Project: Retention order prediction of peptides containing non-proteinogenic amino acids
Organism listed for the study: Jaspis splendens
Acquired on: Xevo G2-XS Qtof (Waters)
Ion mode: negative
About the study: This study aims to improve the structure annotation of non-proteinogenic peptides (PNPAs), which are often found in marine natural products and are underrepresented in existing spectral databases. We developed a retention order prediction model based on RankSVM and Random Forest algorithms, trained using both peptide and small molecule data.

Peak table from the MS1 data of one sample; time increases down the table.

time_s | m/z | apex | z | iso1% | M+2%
55 | 249.849 | 4.0e2 | - | - | -
55 | 276.879 | 2.7e2 | - | - | -
55 | 303.897 | 3.3e2 | - | - | -
55 | 276.868 | 4.7e2 | - | - | -
55 | 233.069 | 6.2e2 | - | - | -
55 | 102.948 | 3.7e2 | - | - | -
55 | 91.006 | 3.2e2 | - | - | -
55 | 145.934 | 5.1e2 | - | - | -
55 | 89.026 | 3.3e2 | - | - | -
55 | 456.022 | 3.2e2 | - | - | -
55 | 149.046 | 3.3e2 | - | - | -
56 | 197.813 | 6.1e2 | - | - | -
56 | 146.939 | 4.4e2 | - | - | -
56 | 389.066 | 3.2e2 | - | - | -
56 | 101.941 | 3.7e2 | - | - | -
56 | 233.065 | 3.2e2 | - | - | -
57 | 435.076 | 2.9e2 | - | - | -
57 | 102.948 | 3.1e2 | - | - | -
57 | 101.949 | 2.9e2 | - | - | -
57 | 235.923 | 3.4e2 | - | - | -
57 | 389.059 | 5.4e2 | 1 | 27 | -
57 | 199.805 | 5.5e2 | - | - | -
57 | 116.927 | 3.0e2 | - | - | -
58 | 435.061 | 3.1e2 | - | - | -
59 | 199.804 | 3.7e2 | - | - | -
60 | 235.925 | 3.3e2 | - | - | -
60 | 91.005 | 3.3e2 | - | - | -
61 | 235.924 | 2.8e2 | - | - | -
61 | 199.812 | 3.2e2 | - | - | -
61 | 116.929 | 3.6e2 | - | - | -
62 | 199.804 | 3.5e2 | - | - | -
62 | 146.940 | 2.8e2 | - | - | -
63 | 199.805 | 3.6e2 | - | - | -
63 | 146.936 | 4.0e2 | - | - | -
63 | 195.812 | 5.9e2 | - | - | -
66 | 235.927 | 3.3e2 | - | - | -
67 | 146.936 | 3.0e2 | - | - | -
67 | 207.931 | 2.8e2 | - | - | -
67 | 195.815 | 3.3e2 | - | - | -
67 | 145.931 | 4.6e2 | - | - | -
67 | 195.808 | 3.7e2 | - | - | -
68 | 235.925 | 4.7e2 | - | - | -
68 | 197.810 | 3.5e2 | - | - | -
68 | 146.940 | 3.6e2 | - | - | -
69 | 91.002 | 2.8e2 | - | - | -
69 | 102.948 | 4.6e2 | - | - | -
69 | 116.927 | 3.5e2 | - | - | -
69 | 101.940 | 2.9e2 | - | - | -
69 | 195.811 | 4.9e2 | - | - | -
69 | 146.936 | 3.9e2 | - | - | -
69 | 207.836 | 2.7e2 | - | - | -
69 | 145.928 | 4.4e2 | - | - | -
69 | 235.930 | 4.0e2 | - | - | -
70 | 145.932 | 5.4e2 | - | - | -
70 | 235.935 | 2.7e2 | - | - | -
70 | 197.805 | 3.4e2 | - | - | -
71 | 116.928 | 4.2e2 | - | - | -
71 | 207.838 | 2.6e2 | - | - | -
72 | 102.953 | 2.9e2 | - | - | -
72 | 146.941 | 3.2e2 | - | - | -
72 | 197.809 | 4.2e2 | - | - | -
72 | 101.941 | 3.3e2 | - | - | -
72 | 195.820 | 2.7e2 | - | - | -
72 | 352.858 | 3.0e2 | - | - | -
72 | 102.947 | 3.0e2 | - | - | -
73 | 199.805 | 2.9e2 | - | - | -
73 | 195.816 | 5.0e2 | - | - | -
73 | 116.930 | 4.2e2 | - | - | -
73 | 146.938 | 3.7e2 | - | - | -
73 | 235.927 | 5.1e2 | - | - | -
74 | 199.808 | 2.9e2 | - | - | -
74 | 197.806 | 4.6e2 | - | - | -
74 | 273.827 | 3.3e2 | - | - | -
74 | 125.876 | 3.1e2 | - | - | -
74 | 146.940 | 3.9e2 | - | - | -
74 | 101.942 | 3.3e2 | - | - | -
75 | 145.930 | 3.9e2 | - | - | -
75 | 273.830 | 4.2e2 | - | - | -
76 | 146.936 | 3.9e2 | - | - | -
76 | 197.810 | 4.1e2 | - | - | -
76 | 275.825 | 4.8e2 | - | - | -
76 | 197.806 | 3.5e2 | - | - | -
76 | 91.003 | 3.1e2 | - | - | -
76 | 145.930 | 5.1e2 | - | - | -
76 | 91.007 | 4.7e2 | - | - | -
77 | 235.928 | 4.7e2 | - | - | -
77 | 91.005 | 3.7e2 | - | - | -
77 | 145.934 | 3.4e2 | - | - | -
78 | 112.999 | 3.0e2 | - | - | -
78 | 146.940 | 4.2e2 | - | - | -
78 | 91.002 | 3.3e2 | - | - | -
78 | 102.946 | 3.1e2 | - | - | -
78 | 273.835 | 2.9e2 | - | - | -
78 | 102.950 | 5.2e2 | - | - | -
78 | 145.931 | 4.4e2 | - | - | -
78 | 101.940 | 2.9e2 | - | - | -
78 | 69.002 | 4.0e2 | - | - | -
79 | 197.813 | 4.9e2 | - | - | -
79 | 195.810 | 5.5e2 | - | - | -
79 | 199.806 | 3.0e2 | - | - | -
79 | 101.940 | 3.4e2 | - | - | -
80 | 273.836 | 3.0e2 | - | - | -
80 | 195.814 | 4.8e2 | - | - | -
80 | 91.004 | 5.9e2 | - | - | -
80 | 235.925 | 4.5e2 | - | - | -
81 | 197.814 | 4.2e2 | - | - | -
81 | 195.809 | 2.9e2 | - | - | -
81 | 116.928 | 3.7e2 | - | - | -
81 | 197.809 | 4.5e2 | - | - | -
81 | 199.804 | 3.3e2 | - | - | -
81 | 91.008 | 3.2e2 | - | - | -
81 | 145.928 | 4.1e2 | - | - | -
82 | 195.808 | 4.5e2 | - | - | -
82 | 125.873 | 3.0e2 | - | - | -
82 | 146.937 | 3.0e2 | - | - | -
82 | 102.947 | 3.2e2 | - | - | -
83 | 145.931 | 4.8e2 | - | - | -
83 | 235.925 | 2.7e2 | - | - | -
83 | 102.952 | 3.4e2 | - | - | -
83 | 68.996 | 2.9e2 | - | - | -
84 | 101.941 | 2.9e2 | - | - | -
84 | 235.931 | 3.5e2 | - | - | -
84 | 235.924 | 2.8e2 | - | - | -
84 | 195.813 | 4.6e2 | - | - | -
85 | 146.938 | 3.1e2 | - | - | -
85 | 91.002 | 4.3e2 | - | - | -
86 | 116.929 | 3.1e2 | - | - | -
86 | 227.010 | 5.4e2 | - | - | -
86 | 435.064 | 4.0e2 | - | - | -
86 | 199.805 | 2.7e2 | - | - | -
86 | 425.039 | 3.0e2 | - | - | -
87 | 227.005 | 5.6e2 | - | - | -
87 | 195.813 | 3.9e2 | - | - | -
87 | 101.940 | 3.8e2 | - | - | -
87 | 235.928 | 2.9e2 | - | - | -
87 | 325.119 | 4.5e2 | - | - | -
87 | 91.005 | 5.5e2 | - | - | -
87 | 197.812 | 5.5e2 | - | - | -
87 | 435.071 | 4.7e2 | - | - | -
87 | 112.982 | 3.5e2 | - | - | -
88 | 207.930 | 2.9e2 | - | - | -
88 | 361.026 | 4.0e2 | - | - | -
88 | 195.811 | 4.6e2 | - | - | -
89 | 116.929 | 3.0e2 | - | - | -
89 | 361.029 | 4.0e2 | - | - | -
89 | 112.986 | 3.4e2 | - | - | -
90 | 102.948 | 3.2e2 | - | - | -
90 | 325.108 | 3.0e2 | - | - | -
90 | 96.964 | 2.7e2 | - | - | -
90 | 199.805 | 3.2e2 | - | - | -
90 | 325.119 | 6.1e2 | - | - | -
90 | 102.951 | 3.3e2 | - | - | -
90 | 457.943 | 3.0e2 | 1 | 49 | -
91 | 195.817 | 2.8e2 | - | - | -
91 | 197.813 | 3.4e2 | - | - | -
91 | 102.949 | 2.8e2 | - | - | -
91 | 146.941 | 3.3e2 | - | - | -
92 | 146.937 | 3.8e2 | - | - | -
92 | 235.931 | 3.6e2 | - | - | -
92 | 195.810 | 5.0e2 | - | - | -
93 | 197.817 | 3.2e2 | - | - | -
93 | 717.066 | 3.0e2 | 1 | 57 | -
93 | 235.926 | 2.8e2 | - | - | -
93 | 456.960 | 3.9e2 | - | - | -
93 | 207.840 | 3.5e2 | - | - | -
93 | 91.007 | 3.5e2 | - | - | -
93 | 446.911 | 3.0e2 | - | - | -
93 | 195.811 | 4.6e2 | - | - | -
93 | 116.930 | 3.1e2 | - | - | -
94 | 457.961 | 3.8e2 | - | - | -
94 | 137.009 | 3.5e2 | - | - | -
94 | 195.812 | 4.8e2 | - | - | -
94 | 199.805 | 3.1e2 | - | - | -
94 | 146.938 | 3.0e2 | - | - | -
96 | 251.499 | 5.5e2 | - | - | -
96 | 235.931 | 3.1e2 | - | - | -
96 | 361.027 | 5.6e2 | - | - | -
96 | 125.872 | 2.7e2 | - | - | -
96 | 199.808 | 3.4e2 | - | - | -
96 | 146.947 | 2.7e2 | - | - | -
96 | 197.808 | 5.4e2 | - | - | -
96 | 371.123 | 3.4e2 | - | - | -
96 | 195.809 | 4.7e2 | - | - | -
97 | 456.944 | 6.2e2 | - | - | -
97 | 235.923 | 3.2e2 | - | - | -
97 | 102.949 | 3.6e2 | - | - | -
97 | 251.492 | 3.5e2 | - | - | -
97 | 146.940 | 3.4e2 | - | - | -
97 | 145.935 | 3.6e2 | - | - | -
97 | 361.036 | 3.3e2 | - | - | -
97 | 199.804 | 2.9e2 | - | - | -
97 | 344.909 | 2.6e2 | - | - | -
97 | 190.928 | 2.9e2 | - | - | -
97 | 146.935 | 5.8e2 | - | - | -
97 | 361.030 | 3.9e2 | - | - | -
98 | 456.950 | 5.3e2 | - | - | -
98 | 251.495 | 3.1e2 | - | - | -
98 | 91.003 | 3.7e2 | - | - | -
98 | 235.928 | 4.0e2 | - | - | -
99 | 102.949 | 5.3e2 | - | - | -
